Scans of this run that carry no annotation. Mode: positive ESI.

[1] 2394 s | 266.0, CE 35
249.1   100

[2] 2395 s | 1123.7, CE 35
994.6   7
995.7   5
1065.6   100
1066.6   61
1067.6   19
1105.7   25
1106.6   13
1107.7   5

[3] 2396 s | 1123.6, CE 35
994.6   9
1065.6   100
1066.6   63
1067.6   18
1105.7   22
1106.6   15
1107.7   5

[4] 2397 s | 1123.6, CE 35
994.6   8
995.6   5
1065.7   100
1066.7   62
1067.6   18
1105.7   23
1106.7   17
1107.9   5

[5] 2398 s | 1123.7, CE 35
994.6   8
1065.6   100
1066.7   63
1067.8   20
1105.7   25
1106.7   17
1107.7   5

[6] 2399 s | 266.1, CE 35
249.1   100

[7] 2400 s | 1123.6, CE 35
994.5   7
995.6   4
1065.6   100
1066.7   58
1067.7   16
1105.6   25
1106.6   13
1107.7   4

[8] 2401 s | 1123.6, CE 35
994.6   7
995.6   4
1037.7   4
1065.6   100
1066.6   58
1067.6   17
1105.6   25
1106.7   16
1107.7   6

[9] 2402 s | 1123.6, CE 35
994.6   9
1065.6   100
1066.6   61
1067.6   20
1095.7   4
1105.6   26
1106.7   15
1107.8   6

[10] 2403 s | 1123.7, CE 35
994.6   7
995.6   7
1065.6   100
1066.6   67
1067.6   19
1105.7   25
1106.7   15
1107.7   5

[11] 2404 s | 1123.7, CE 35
994.6   8
1065.6   100
1066.6   60
1067.7   21
1105.6   25
1106.7   12
1107.6   5

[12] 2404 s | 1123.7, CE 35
994.5   8
995.6   4
1065.6   100
1066.7   63
1067.6   20
1095.6   4
1105.6   24
1106.7   14
1107.7   6

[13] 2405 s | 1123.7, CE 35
994.6   7
1065.6   100
1066.7   57
1067.6   21
1105.6   21
1106.6   17
1107.8   5

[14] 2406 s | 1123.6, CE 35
994.5   8
995.6   5
1065.6   100
1066.6   57
1067.6   19
1105.7   24
1106.7   16
1107.8   5

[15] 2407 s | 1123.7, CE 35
994.6   7
995.6   5
1065.6   100
1066.6   58
1067.7   19
1095.6   4
1105.7   27
1106.6   15
1107.7   5

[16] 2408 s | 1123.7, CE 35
994.6   7
995.6   4
1065.6   100
1066.7   61
1067.6   20
1105.6   22
1106.7   16
1107.7   4

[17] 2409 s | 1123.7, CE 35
994.6   7
995.6   5
1065.6   100
1066.7   59
1067.8   21
1105.7   25
1106.7   13
1107.8   6

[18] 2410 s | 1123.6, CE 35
994.6   7
995.5   4
1037.5   4
1065.6   100
1066.6   63
1067.7   19
1095.7   4
1105.6   20
1106.6   16
1107.7   6

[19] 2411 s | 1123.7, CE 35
994.6   7
1065.6   100
1066.7   55
1067.6   18
1105.7   22
1106.7   14

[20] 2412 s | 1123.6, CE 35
994.6   8
995.6   4
1065.6   100
1066.7   60
1067.7   18
1105.7   19
1106.6   16
1107.8   7

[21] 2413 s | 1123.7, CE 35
994.6   6
995.6   4
1065.7   100
1066.6   60
1067.6   19
1105.7   22
1106.7   16
1107.8   7

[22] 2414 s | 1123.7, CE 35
994.6   7
995.7   5
1037.7   4
1065.6   100
1066.6   58
1067.7   17
1105.6   23
1106.7   15
1107.6   4

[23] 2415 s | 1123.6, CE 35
994.6   8
995.6   5
1065.7   100
1066.6   66
1067.6   21
1105.7   26
1106.7   17
1107.8   4

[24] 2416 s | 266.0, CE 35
249.0   100

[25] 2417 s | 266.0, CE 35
249.1   100

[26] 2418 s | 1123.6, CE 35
994.6   7
995.6   5
1065.6   100
1066.7   63
1067.8   19
1105.6   24
1106.7   14

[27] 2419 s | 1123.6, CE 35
994.5   7
1037.6   4
1065.5   100
1066.6   69
1067.7   17
1105.6   22
1106.6   17
1107.7   7

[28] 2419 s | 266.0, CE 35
249.1   100

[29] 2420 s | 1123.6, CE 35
994.5   6
1037.5   5
1065.6   100
1066.6   59
1067.7   16
1095.7   4
1105.7   23
1106.6   14
1107.7   5

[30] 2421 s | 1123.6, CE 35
994.7   5
995.6   4
1037.6   5
1065.6   100
1066.6   61
1067.7   19
1105.7   21
1106.7   14
1107.6   5

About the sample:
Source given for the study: Lotus japonicus
Mass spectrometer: LTQ-FT (Thermo Fisher Scientific)
Run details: ecotype: B-129; tissue: leaf; organism: Lotus japonicus
Study: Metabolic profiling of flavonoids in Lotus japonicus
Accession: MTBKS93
